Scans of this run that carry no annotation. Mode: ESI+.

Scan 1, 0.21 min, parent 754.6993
112.894 (999)
114.892 (616)
174.896 (750)
196.871 (232)
458.760 (466)
464.769 (380)
528.738 (307)
544.734 (299)
556.750 (205)
558.781 (362)
562.741 (405)
566.717 (236)
572.729 (260)
588.699 (194)
590.745 (448)
604.664 (291)
606.711 (297)
612.722 (365)
622.682 (478)
644.663 (292)
648.697 (289)
684.627 (198)

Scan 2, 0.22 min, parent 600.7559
112.894 (999)
114.892 (391)
180.901 (245)
196.873 (553)
212.848 (459)
284.883 (294)
306.852 (534)
312.785 (208)
320.800 (251)
322.824 (223)
338.810 (549)
354.860 (211)
396.773 (317)
408.811 (244)
414.821 (455)
424.780 (335)
430.788 (249)
432.830 (632)
446.765 (459)
448.800 (354)
454.814 (325)
464.776 (505)

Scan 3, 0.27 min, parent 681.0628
60.056 (960)
119.101 (999)
133.987 (206)
141.083 (125)
155.077 (904)
157.075 (93)
177.062 (259)
178.082 (155)
193.034 (147)
200.067 (122)
205.913 (89)
206.074 (116)
213.036 (206)
217.075 (80)
217.970 (75)
229.008 (165)
231.007 (81)
239.062 (80)
265.055 (228)
324.038 (221)
324.100 (100)
326.856 (108)

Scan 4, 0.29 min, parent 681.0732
60.057 (999)
61.054 (62)
114.892 (64)
119.104 (643)
155.081 (447)
157.076 (193)
177.061 (77)
178.087 (76)
195.985 (61)
196.875 (50)
206.075 (76)
213.041 (80)
217.076 (99)
229.010 (57)
231.008 (58)
253.948 (50)
255.026 (56)
265.896 (54)
275.044 (58)
312.992 (49)
326.859 (42)
383.099 (45)

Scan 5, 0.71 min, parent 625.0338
393.970 (23)
475.993 (23)
477.989 (43)
540.006 (108)
558.018 (36)
622.029 (999)
623.032 (211)

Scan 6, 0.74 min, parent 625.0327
393.970 (23)
475.994 (23)
477.989 (41)
540.005 (104)
558.017 (34)
622.029 (999)
623.032 (210)

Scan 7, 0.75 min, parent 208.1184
91.056 (53)
133.091 (111)
135.094 (50)
137.073 (52)
148.113 (999)
152.065 (141)
154.075 (90)
161.070 (195)
164.072 (136)
177.063 (77)
178.077 (62)

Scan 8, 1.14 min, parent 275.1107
194.952 (43)
217.103 (253)
275.111 (999)

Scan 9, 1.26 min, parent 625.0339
393.972 (25)
475.995 (24)
477.990 (43)
540.006 (108)
558.017 (39)
622.029 (999)
623.032 (210)

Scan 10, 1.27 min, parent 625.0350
393.970 (25)
455.989 (22)
475.993 (21)
477.989 (48)
540.006 (114)
558.018 (40)
622.029 (999)
623.032 (205)

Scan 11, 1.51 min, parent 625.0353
393.971 (27)
455.987 (25)
475.994 (30)
477.990 (46)
540.006 (118)
558.016 (40)
622.029 (999)
623.032 (197)

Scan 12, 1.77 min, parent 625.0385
393.970 (28)
455.989 (23)
475.994 (24)
477.989 (47)
540.006 (127)
558.018 (37)
622.029 (999)
623.031 (205)

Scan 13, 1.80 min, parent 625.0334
393.970 (27)
455.988 (21)
475.994 (24)
477.989 (43)
540.006 (118)
558.017 (37)
622.029 (999)
623.032 (209)

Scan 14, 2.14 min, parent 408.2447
84.055 (47)
126.077 (99)
188.919 (32)
319.190 (36)
324.204 (130)
349.197 (32)
366.224 (54)
391.225 (28)
408.244 (999)

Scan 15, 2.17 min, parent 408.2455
84.057 (66)
86.062 (40)
126.077 (47)
324.207 (180)
337.216 (36)
359.244 (46)
366.225 (74)
408.246 (999)

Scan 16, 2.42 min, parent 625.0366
393.971 (29)
455.989 (20)
477.990 (46)
540.006 (117)
558.017 (31)
622.029 (999)
623.032 (200)

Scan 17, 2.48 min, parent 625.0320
393.972 (27)
455.989 (22)
475.995 (28)
477.990 (47)
540.007 (109)
558.016 (40)
622.029 (999)
623.032 (203)

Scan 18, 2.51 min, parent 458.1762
80.948 (42)
130.979 (63)
199.091 (34)
217.103 (79)
243.121 (48)
261.132 (276)
263.055 (50)
281.065 (58)
305.157 (211)
306.153 (38)
307.082 (239)
325.093 (285)
331.173 (77)
332.177 (42)
349.183 (999)
350.188 (121)
351.110 (120)
369.117 (201)
370.129 (53)
395.136 (50)
413.146 (178)
458.174 (324)

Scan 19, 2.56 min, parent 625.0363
393.971 (24)
455.989 (22)
475.994 (26)
477.989 (44)
540.006 (114)
558.017 (41)
622.029 (999)
623.032 (202)

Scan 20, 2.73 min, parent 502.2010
130.977 (54)
155.021 (46)
217.101 (60)
261.128 (112)
305.159 (59)
307.084 (257)
325.094 (136)
327.094 (61)
331.179 (39)
349.188 (179)
350.189 (38)
351.115 (95)
369.120 (151)
370.119 (38)
393.210 (999)
394.211 (138)
395.132 (47)
395.212 (59)
413.150 (126)
439.158 (41)
457.169 (53)
502.199 (159)

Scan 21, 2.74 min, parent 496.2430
80.950 (88)
84.056 (280)
85.045 (86)
86.062 (129)
89.060 (489)
108.997 (425)
109.052 (80)
126.078 (578)
133.085 (533)
134.088 (86)
153.022 (999)
170.100 (55)
171.034 (73)
177.113 (147)
197.048 (193)
241.075 (257)
412.256 (815)
413.261 (240)
454.276 (173)
455.281 (83)
479.212 (67)
479.280 (59)

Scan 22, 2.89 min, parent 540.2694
82.945 (197)
108.998 (518)
112.078 (267)
126.074 (231)
133.086 (214)
153.023 (440)
196.864 (229)
197.050 (387)
265.168 (236)
308.769 (462)
456.280 (999)
457.288 (321)
465.992 (194)
498.300 (309)

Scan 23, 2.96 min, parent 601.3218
89.060 (254)
108.995 (179)
133.086 (550)
134.091 (50)
153.022 (999)
154.022 (47)
155.019 (60)
171.031 (75)
177.112 (259)
197.048 (394)
221.136 (59)
241.074 (590)
242.076 (74)
285.099 (179)
329.127 (84)
373.155 (57)
567.268 (579)
568.271 (130)
569.273 (65)
584.291 (152)
585.299 (48)
589.249 (135)

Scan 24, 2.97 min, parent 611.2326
133.087 (25)
167.000 (217)
591.253 (136)
592.247 (35)
611.231 (999)

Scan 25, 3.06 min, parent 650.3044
133.085 (50)
153.021 (25)
155.018 (36)
177.110 (22)
243.071 (22)
307.081 (50)
351.107 (58)
413.149 (24)
457.172 (28)
501.202 (20)
525.287 (60)
545.222 (30)
613.300 (47)
622.028 (54)
630.328 (27)
633.276 (999)
634.279 (302)
635.273 (124)

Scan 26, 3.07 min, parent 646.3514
89.060 (360)
108.996 (188)
133.086 (680)
153.022 (999)
154.022 (87)
155.017 (81)
167.002 (91)
177.111 (438)
197.048 (522)
221.139 (104)
241.075 (680)
242.076 (110)
285.101 (304)
329.124 (127)
525.290 (104)
611.293 (567)
612.301 (195)
628.319 (348)
629.333 (90)
633.278 (725)
634.282 (128)
644.012 (239)

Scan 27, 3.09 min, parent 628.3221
89.060 (281)
108.995 (112)
133.085 (723)
153.021 (999)
177.112 (301)
197.049 (378)
241.074 (121)
259.084 (220)
285.105 (224)
306.763 (99)
328.769 (105)
329.125 (104)
392.310 (103)
543.012 (107)
544.341 (111)
545.342 (130)
586.362 (108)
611.287 (193)
625.040 (652)
626.033 (156)

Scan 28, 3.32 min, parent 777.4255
89.061 (178)
131.071 (118)
133.087 (460)
153.022 (410)
155.014 (60)
157.084 (999)
177.113 (209)
197.048 (170)
221.139 (54)
241.075 (329)
285.105 (176)
329.132 (56)
373.150 (73)
480.909 (61)
569.318 (94)
607.251 (56)
743.380 (282)
744.382 (163)
760.394 (404)
761.407 (169)
762.412 (69)
765.345 (161)

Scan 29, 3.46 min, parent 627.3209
103.038 (26)
104.040 (21)
133.087 (32)
289.948 (23)
394.976 (31)
457.997 (28)
479.992 (29)
541.007 (28)
542.010 (94)
543.011 (23)
560.024 (57)
569.302 (36)
570.327 (28)
607.333 (26)
624.034 (999)
625.041 (180)
627.321 (879)

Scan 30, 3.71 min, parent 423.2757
73.029 (80)
80.055 (83)
87.045 (66)
89.060 (588)
90.063 (32)
102.068 (181)
111.073 (34)
124.081 (181)
131.070 (39)
133.086 (999)
134.089 (64)
144.077 (22)
146.094 (85)
155.100 (107)
175.097 (27)
177.112 (408)
178.116 (34)
199.125 (23)
221.138 (61)

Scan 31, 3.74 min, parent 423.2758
73.029 (152)
80.055 (144)
87.044 (124)
89.060 (999)
90.064 (48)
102.068 (224)
111.073 (37)
124.081 (171)
131.070 (45)
133.086 (931)
134.090 (58)
146.094 (56)
155.100 (69)
175.096 (31)
177.112 (326)
178.116 (29)
221.139 (56)

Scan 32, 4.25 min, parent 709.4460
80.056 (51)
87.045 (35)
89.060 (525)
102.067 (86)
117.091 (37)
124.081 (121)
131.070 (50)
133.086 (999)
134.090 (66)
144.077 (75)
146.094 (76)
155.099 (147)
166.091 (34)
175.098 (62)
177.112 (525)
199.126 (95)
219.124 (38)
221.139 (154)
243.151 (33)
265.164 (67)
309.192 (35)
353.214 (34)

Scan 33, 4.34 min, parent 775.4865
89.061 (245)
133.086 (518)
147.080 (149)
155.102 (110)
157.083 (999)
158.088 (125)
173.094 (128)
175.095 (64)
177.112 (239)
178.119 (99)
191.105 (66)
209.115 (235)
221.137 (115)
235.133 (78)
253.145 (59)
265.161 (132)
312.747 (62)
316.778 (62)
430.693 (67)
441.266 (60)
526.636 (61)
772.452 (64)

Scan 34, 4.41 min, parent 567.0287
73.030 (108)
80.054 (152)
80.949 (63)
87.039 (108)
89.061 (666)
90.063 (77)
102.067 (289)
117.090 (83)
124.080 (222)
131.067 (96)
133.086 (999)
134.089 (68)
146.093 (74)
155.097 (110)
168.107 (179)
175.097 (84)
177.112 (393)
178.113 (70)
221.139 (185)
258.939 (56)
353.214 (74)
420.669 (61)

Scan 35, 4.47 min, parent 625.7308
89.060 (50)
133.087 (79)
177.113 (41)
289.944 (22)
331.952 (24)
393.971 (37)
413.977 (21)
455.985 (25)
475.995 (35)
477.992 (48)
478.994 (31)
540.006 (131)
541.013 (90)
558.015 (52)
559.017 (40)
622.029 (644)
623.032 (999)
624.033 (194)

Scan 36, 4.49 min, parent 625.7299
133.087 (24)
393.971 (40)
413.980 (27)
415.973 (31)
455.988 (27)
475.994 (39)
477.988 (55)
478.995 (33)
540.005 (146)
541.009 (105)
558.015 (44)
559.019 (36)
622.029 (738)
623.032 (999)
624.032 (208)

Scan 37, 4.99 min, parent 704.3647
80.947 (50)
82.943 (30)
133.084 (24)
256.827 (39)
348.753 (23)
362.698 (35)
364.719 (24)
542.586 (29)
607.380 (999)
608.385 (369)
609.389 (144)
622.030 (49)
644.009 (133)
645.011 (57)
684.390 (70)
704.367 (174)

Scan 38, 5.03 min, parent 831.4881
87.044 (45)
89.060 (37)
131.071 (60)
133.086 (98)
175.096 (62)
177.112 (65)
187.112 (40)
219.123 (53)
717.474 (24)
739.460 (112)
814.461 (999)
815.465 (481)
816.466 (152)
817.460 (35)

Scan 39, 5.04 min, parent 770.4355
87.050 (50)
131.069 (57)
133.087 (349)
157.086 (90)
175.096 (168)
177.113 (125)
187.107 (50)
201.116 (59)
219.123 (94)
254.825 (53)
256.817 (58)
259.205 (54)
261.148 (58)
306.764 (55)
314.783 (62)
372.734 (84)
374.736 (70)
383.194 (64)
430.697 (57)
432.692 (72)
471.238 (53)
770.437 (999)

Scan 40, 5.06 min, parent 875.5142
87.044 (42)
89.060 (36)
131.071 (47)
133.087 (131)
175.096 (58)
177.113 (72)
187.112 (46)
219.124 (39)
221.138 (21)
303.235 (21)
783.491 (71)
858.487 (999)
859.491 (425)
860.490 (201)
861.488 (31)

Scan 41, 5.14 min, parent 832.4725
87.045 (185)
89.062 (65)
113.059 (45)
131.071 (198)
133.086 (223)
175.097 (279)
177.113 (137)
187.108 (41)
201.113 (39)
219.124 (236)
259.207 (82)
263.148 (58)
303.230 (68)
307.176 (60)
351.202 (47)
383.191 (38)
717.476 (88)
718.484 (50)
734.505 (999)
735.509 (442)
736.511 (114)
739.462 (162)

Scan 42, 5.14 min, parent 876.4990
87.044 (139)
89.059 (46)
113.060 (32)
131.070 (154)
133.085 (169)
157.087 (43)
173.098 (43)
175.096 (203)
177.112 (120)
219.124 (159)
221.138 (40)
259.207 (32)
263.151 (31)
303.230 (55)
351.201 (40)
395.227 (32)
761.504 (74)
762.511 (33)
778.531 (999)
779.535 (435)
780.535 (103)
783.487 (97)

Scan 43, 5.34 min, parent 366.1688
240.231 (41)
366.169 (999)

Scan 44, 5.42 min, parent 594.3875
120.958 (31)
122.953 (25)
142.938 (142)
163.113 (23)
289.145 (43)
290.146 (24)
291.141 (42)
292.891 (21)
311.127 (999)
312.130 (133)
313.124 (49)
329.137 (32)
443.073 (30)

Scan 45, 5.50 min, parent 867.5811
120.957 (43)
172.943 (20)
190.953 (73)
284.190 (999)
285.192 (152)
286.189 (47)
289.145 (464)
290.148 (37)
301.215 (105)
305.110 (37)
306.175 (33)
311.128 (24)
323.122 (103)
341.132 (123)
359.143 (78)
421.090 (36)
439.101 (34)
509.320 (48)
527.332 (25)
588.293 (100)
589.296 (27)
606.302 (68)

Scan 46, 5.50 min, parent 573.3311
120.957 (565)
121.955 (30)
122.955 (36)
138.970 (40)
142.936 (23)
289.146 (999)
290.148 (146)
291.143 (55)
307.160 (28)
311.128 (183)

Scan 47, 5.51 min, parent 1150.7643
284.190 (999)
285.193 (142)
286.189 (55)
289.145 (273)
290.147 (27)
301.216 (315)
302.219 (43)
306.172 (67)
311.128 (29)
555.302 (21)
567.372 (24)
572.325 (24)
588.294 (75)
606.303 (58)

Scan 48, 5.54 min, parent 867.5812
120.957 (39)
190.954 (87)
284.190 (999)
285.193 (134)
286.188 (56)
289.146 (462)
290.148 (34)
301.216 (100)
302.219 (29)
305.112 (47)
306.173 (55)
307.159 (22)
311.125 (26)
323.119 (79)
341.132 (137)
359.143 (97)
421.090 (31)
438.115 (28)
509.323 (39)
527.335 (22)
588.293 (99)
606.304 (57)

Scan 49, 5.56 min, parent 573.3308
120.957 (625)
122.954 (30)
142.938 (53)
154.932 (25)
289.146 (999)
290.146 (157)
291.144 (49)
307.156 (46)
311.126 (172)

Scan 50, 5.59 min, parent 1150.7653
284.190 (999)
285.193 (136)
286.188 (41)
289.145 (285)
290.149 (29)
301.217 (329)
302.220 (44)
303.216 (22)
306.172 (65)
311.128 (40)
555.301 (31)
567.370 (24)
572.328 (26)
588.294 (107)
606.302 (55)

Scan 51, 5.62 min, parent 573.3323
120.957 (606)
121.959 (25)
122.955 (26)
138.966 (31)
142.938 (50)
289.145 (999)
290.151 (136)
291.142 (52)
306.171 (27)
307.158 (70)
311.128 (184)
570.335 (69)
571.334 (37)

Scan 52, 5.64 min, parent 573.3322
120.957 (521)
122.952 (39)
138.966 (36)
142.938 (60)
154.932 (20)
289.145 (999)
289.289 (20)
290.151 (118)
291.144 (66)
307.156 (40)
311.126 (241)
570.333 (30)

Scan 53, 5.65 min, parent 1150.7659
284.190 (999)
285.194 (124)
286.188 (51)
289.146 (285)
290.149 (34)
301.217 (309)
302.220 (43)
306.173 (63)
311.127 (26)
555.302 (26)
572.329 (31)
588.293 (94)
599.263 (22)
606.305 (57)

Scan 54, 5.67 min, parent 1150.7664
284.191 (999)
285.194 (139)
286.189 (63)
289.146 (307)
290.149 (25)
301.217 (351)
302.220 (44)
306.172 (85)
311.128 (43)
555.299 (35)
567.373 (27)
572.327 (37)
588.293 (96)
589.299 (27)
599.266 (23)
606.305 (68)

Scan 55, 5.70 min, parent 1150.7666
284.191 (999)
285.193 (138)
286.187 (49)
289.146 (286)
290.149 (34)
301.217 (336)
302.220 (42)
303.216 (23)
306.172 (77)
307.160 (20)
311.129 (30)
555.303 (31)
567.373 (25)
572.330 (30)
588.294 (106)
589.299 (23)
599.270 (28)
606.303 (56)

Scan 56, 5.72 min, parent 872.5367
120.957 (88)
190.955 (158)
284.190 (212)
285.194 (51)
289.146 (999)
290.150 (130)
291.146 (50)
305.111 (62)
306.173 (81)
307.156 (56)
311.129 (261)
323.121 (138)
341.133 (217)
359.144 (125)
421.090 (55)
491.311 (44)
509.320 (70)
588.294 (151)
589.297 (49)
593.250 (78)
606.303 (90)
611.264 (65)

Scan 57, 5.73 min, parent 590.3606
120.957 (553)
122.954 (26)
136.922 (45)
138.969 (36)
142.940 (32)
154.933 (51)
172.944 (51)
190.954 (61)
289.146 (999)
290.150 (143)
291.144 (42)
305.111 (31)
307.158 (53)
311.128 (208)
323.121 (40)
341.132 (110)
359.144 (56)

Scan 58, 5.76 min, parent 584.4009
89.061 (111)
113.132 (23)
120.957 (53)
133.087 (180)
136.922 (24)
147.082 (111)
154.934 (29)
172.944 (34)
173.097 (36)
177.114 (109)
259.207 (265)
260.211 (57)
284.191 (999)
285.193 (152)
286.190 (45)
289.146 (75)
301.219 (24)
305.111 (23)
341.133 (46)

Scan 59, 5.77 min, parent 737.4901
87.046 (47)
89.060 (317)
113.132 (49)
131.071 (49)
133.087 (577)
134.091 (40)
147.081 (268)
148.085 (53)
155.100 (49)
173.099 (61)
175.098 (33)
177.113 (303)
178.117 (34)
199.123 (33)
221.139 (106)
259.208 (999)
260.210 (153)
283.176 (64)
327.202 (62)
371.228 (41)
415.257 (51)
608.386 (33)

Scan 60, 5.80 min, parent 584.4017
89.060 (73)
120.958 (61)
133.087 (138)
136.923 (25)
147.082 (60)
172.944 (22)
177.114 (109)
190.953 (29)
259.207 (153)
260.213 (40)
284.191 (999)
285.194 (146)
286.191 (46)
289.148 (63)
301.217 (39)
323.122 (27)
558.017 (25)

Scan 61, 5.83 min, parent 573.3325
87.047 (29)
89.060 (98)
120.957 (591)
122.956 (49)
133.087 (87)
138.970 (53)
142.937 (59)
177.111 (70)
178.118 (28)
189.127 (23)
233.148 (30)
259.208 (76)
289.146 (999)
290.149 (164)
291.150 (32)
306.178 (33)
307.157 (100)
308.160 (31)
311.130 (407)
437.198 (122)
513.254 (27)
522.313 (27)

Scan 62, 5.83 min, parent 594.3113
120.956 (26)
142.940 (151)
289.145 (64)
290.151 (29)
291.143 (48)
311.129 (999)
312.133 (159)
313.128 (52)
329.140 (49)

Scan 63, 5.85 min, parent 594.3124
120.958 (28)
122.953 (32)
142.940 (140)
289.147 (44)
290.151 (22)
291.144 (49)
311.129 (999)
312.132 (114)
313.127 (37)
329.141 (47)

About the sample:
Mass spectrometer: maXis
Sample: method: C18 RP-UHPLC, Bruker maXis Impact; run type: blank
Study: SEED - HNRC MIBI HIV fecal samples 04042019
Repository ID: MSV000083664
